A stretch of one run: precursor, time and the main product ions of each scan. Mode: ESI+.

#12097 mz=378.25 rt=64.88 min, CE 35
123.0324:18 136.9260:10 145.0859:10 157.1602:5 163.1505:6 167.0238:6 169.1332:16 178.9175:7 214.8326:27 216.9436:23 229.1967:8 241.2445:18 311.2808:6 328.8648:10 332.1204:16 360.2522:100 361.1826:22 368.9630:9

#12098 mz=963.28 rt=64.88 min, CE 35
512.3381:8 672.9830:6 742.3229:5 812.4473:6 864.1210:6 891.2699:8 905.4968:17 919.3394:73 920.1117:38 922.2639:18 933.8036:100 934.4350:8

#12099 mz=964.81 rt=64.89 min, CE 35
421.0382:14 652.2053:21 712.6772:66 715.5997:22 732.4957:15 737.4469:24 849.3411:33 863.4937:42 888.2220:24 901.3187:40 905.2044:16 906.6541:41 907.6635:19 920.6515:18 921.5339:23 932.0003:13 934.9815:100 936.1773:63

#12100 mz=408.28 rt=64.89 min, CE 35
143.1140:10 173.0983:16 199.2439:9 208.9149:8 213.1504:12 263.2247:8 309.1409:10 341.2994:24 343.1505:21 354.9760:9 357.0343:9 359.0750:31 365.1839:13 366.8191:16 372.4019:26 389.1631:12 390.1842:68 391.2458:100

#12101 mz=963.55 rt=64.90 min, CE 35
420.9429:11 441.3872:9 548.0903:19 574.6838:11 633.0836:17 730.9301:11 732.7305:8 797.4104:22 833.7056:13 866.1574:15 900.0377:34 900.9807:28 905.5136:15 918.1884:11 919.5711:25 933.9529:100 938.5303:9 943.5544:14

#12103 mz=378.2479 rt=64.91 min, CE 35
111.0409:14 113.0578:13 120.9616:13 153.1848:15 203.0613:16 207.1015:24 263.1127:12 269.2560:22 288.0025:11 288.8509:23 291.3195:10 317.3781:11 324.9784:13 329.0303:22 343.0467:71 360.1576:100 361.1515:72 369.9640:19

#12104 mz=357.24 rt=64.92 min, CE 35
315.7806:4 321.2642:10 339.2482:100

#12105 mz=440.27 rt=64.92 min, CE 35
160.8270:17 168.9189:10 172.8741:7 204.1076:13 205.1965:13 236.9773:12 240.9561:10 257.2418:29 291.2614:15 313.2908:6 321.2637:20 340.3627:14 384.1826:7 387.2083:17 405.0312:32 407.4024:10 421.9835:100 423.5189:17

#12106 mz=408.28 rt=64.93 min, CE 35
122.8579:5 169.1709:8 241.0703:7 250.9924:6 285.3015:17 315.2670:6 324.3292:5 325.1677:7 336.0583:9 341.2673:18 345.1324:24 359.4126:13 372.2551:34 374.2896:10 377.1326:25 390.4785:100 391.4641:74 398.7149:11

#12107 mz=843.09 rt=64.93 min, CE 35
532.7501:92 577.1182:25 609.0646:26 622.5647:22 661.2054:21 666.5685:14 692.6882:59 744.8509:21 752.8002:16 770.8448:17 813.7018:25 825.5085:100 826.1287:16

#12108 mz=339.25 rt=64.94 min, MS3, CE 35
147.0443:6 163.1090:4 169.1339:7 243.2328:4 245.2272:18 283.2577:7 297.3792:14 303.3713:5 321.3012:100

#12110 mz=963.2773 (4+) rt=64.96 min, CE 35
576.3513:25 1137.4832:30 1207.3083:34 1879.5023:44 1910.2177:31 1939.7521:30 1942.3170:36 1948.6132:25 1955.2010:79 1963.7968:39 1970.6227:63 1972.5809:87 1984.0212:55 1985.7814:38 1988.2103:100 1990.2203:26 1993.0266:34 1994.8411:45

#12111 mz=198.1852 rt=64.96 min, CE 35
80.9519:49 82.9519:100 85.9652:17 92.9868:22 94.9942:71 96.9556:90 106.9202:28 108.9439:21 111.0232:29 114.0434:51 121.0489:58 124.9480:17 128.1105:20 139.1285:20 152.1024:16 156.8739:24 163.1340:24 180.0455:66

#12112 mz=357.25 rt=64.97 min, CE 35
315.8226:6 339.2265:100

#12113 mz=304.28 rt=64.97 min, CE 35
118.0404:5 121.9573:100 156.9600:7 169.1685:5 186.9904:9 244.1121:6 251.2104:6 262.8602:19 269.0493:9 275.9922:4 286.1758:27 287.0368:32

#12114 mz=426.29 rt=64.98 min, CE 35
141.0365:20 177.1575:27 187.1232:45 201.2520:16 223.1555:19 246.8961:15 274.2368:30 278.1118:37 328.0096:16 339.8573:15 366.1338:26 380.8172:45 385.0603:36 391.1523:22 408.1337:100 408.7953:47 410.1729:19 416.8916:22

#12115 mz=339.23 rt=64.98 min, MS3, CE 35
285.3720:5 321.2553:100

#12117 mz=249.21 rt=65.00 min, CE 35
172.9769:100 174.8486:10 231.0294:17

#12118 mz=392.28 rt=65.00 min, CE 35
137.0887:18 148.9777:74 149.9011:27 150.9957:36 166.9184:64 170.9825:17 183.1389:31 221.0347:20 233.2238:34 261.1142:25 261.9601:48 278.9495:41 280.0058:100 342.9939:30 356.2345:34 361.1844:37 374.4348:65 375.1682:35

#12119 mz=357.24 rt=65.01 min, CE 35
321.2809:11 339.2475:100

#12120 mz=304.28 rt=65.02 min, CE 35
122.0356:100 169.0866:6 262.8835:15 268.0130:8 268.9014:6 273.1068:11 286.0642:16 287.0916:23

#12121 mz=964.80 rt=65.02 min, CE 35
633.4984:33 698.8819:22 708.3067:17 766.7170:11 787.5661:7 809.4973:18 811.2231:19 866.1873:41 871.2112:66 877.2941:39 877.9095:19 891.4510:11 901.4056:32 934.6791:100 935.5049:15 936.7499:8

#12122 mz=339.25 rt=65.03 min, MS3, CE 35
146.9984:4 160.9474:5 203.2589:7 213.1378:12 321.3857:100

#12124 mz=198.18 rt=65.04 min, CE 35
82.8885:36 93.0393:24 96.0249:10 96.9684:100 100.0525:16 107.1037:55 109.0546:8 111.1315:19 114.0971:13 121.0649:59 128.0771:29 135.1107:13 138.1021:7 141.9308:9 156.0274:8 156.8360:14 169.9158:16 179.9949:39

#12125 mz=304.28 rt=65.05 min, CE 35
118.0411:6 121.9953:100 154.8832:6 167.0390:5 169.0731:11 187.0656:5 225.0610:6 230.0326:4 262.7928:7 272.9614:16 286.2870:30 287.1498:44

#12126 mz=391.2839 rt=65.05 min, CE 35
119.1571:13 132.9477:13 149.0811:57 150.0527:87 166.8926:46 233.0225:15 261.0954:17 261.8885:18 276.3178:17 278.9164:25 279.9650:100 306.3751:19 333.4039:20 343.1331:48 347.2294:19 357.1159:28 373.7387:49 375.0984:25

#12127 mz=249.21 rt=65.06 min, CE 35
101.0484:4 114.9147:15 116.8453:12 172.9948:100 174.8297:9 203.1183:5 231.0080:17

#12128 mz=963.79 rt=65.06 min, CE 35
441.3107:5 489.2870:8 547.9385:10 554.3401:6 625.3631:4 731.1064:5 808.0071:5 824.9931:17 833.2099:6 863.0042:6 867.3217:6 900.1874:33 900.9590:12 905.5527:46 919.2528:37 920.0490:5 934.0338:100 936.5675:5

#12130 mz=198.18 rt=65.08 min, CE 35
69.0695:22 70.8782:20 78.9092:21 82.9719:100 85.9646:18 92.9257:37 94.8904:27 97.0035:94 100.0100:19 106.8933:55 109.0636:19 114.0647:50 121.0750:61 123.0211:26 128.0981:30 162.9058:29 176.9599:18 180.1125:100

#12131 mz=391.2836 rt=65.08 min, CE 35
141.0081:10 142.8838:14 148.9831:100 149.8996:49 167.0508:91 167.9613:21 183.1534:14 188.9947:11 227.2125:15 269.2053:21 280.1954:66 284.3250:12 324.7093:11 342.3815:14 346.1864:23 357.1615:10 374.2063:59 375.3241:54

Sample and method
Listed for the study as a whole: food metagenome, blank sample
Acquired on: LTQ-FT (Thermo Fisher Scientific)
This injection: organism: food metagenome; food: Yogurt
Dataset: Untargeted metabolome analysis of foods using LC-MS (1)
Accession: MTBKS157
